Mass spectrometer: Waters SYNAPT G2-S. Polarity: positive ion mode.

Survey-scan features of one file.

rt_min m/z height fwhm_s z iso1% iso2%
12.68 114.135 5.4e2 8 - - -
12.68 182.168 5.3e2 11 - - -
12.68 180.394 4.8e2 9 - - -
12.68 180.380 4.8e2 17 - - -
12.70 182.701 1.1e3 3 - - -
12.70 180.385 5.5e2 8 - - -
12.70 115.071 4.6e2 8 - - -
12.70 283.798 3.9e2 8 - - -
12.70 180.594 3.8e2 6 - - -
12.70 115.953 3.8e2 13 - - -
12.71 180.580 7.2e2 15 - - -
12.71 114.035 6.3e2 14 - - -
12.71 182.587 6.2e2 10 - - -
12.71 182.205 6.0e2 17 - - -
12.71 182.634 5.8e2 12 - - -
12.71 180.360 4.4e2 18 - - -
12.73 180.481 8.3e2 9 - - -
12.73 114.086 7.3e2 13 - - -
12.73 115.723 6.8e2 16 - - -
12.73 114.012 6.4e2 11 - - -
12.73 115.401 6.1e2 9 - - -
12.73 115.915 5.7e2 11 - - -
12.73 114.070 4.9e2 8 - - -
12.73 180.607 4.8e2 7 - - -
12.73 182.043 4.2e2 11 - - -
12.75 114.115 8.8e2 11 - - -
12.75 115.877 7.9e2 17 - - -
12.75 180.458 7.5e2 25 - - -
12.75 115.805 7.2e2 10 - - -
12.75 180.374 6.6e2 20 - - -
12.75 113.998 6.5e2 33 - - -
12.75 113.974 5.1e2 13 - - -
12.75 182.643 4.1e2 9 - - -
12.75 115.048 3.8e2 18 - - -
12.77 182.762 7.8e2 6 - - -
12.77 114.092 6.9e2 17 - - -
12.77 180.543 4.2e2 15 - - -
12.77 114.168 4.1e2 24 - - -
12.77 180.553 4.0e2 8 - - -
12.77 114.141 4.0e2 16 - - -
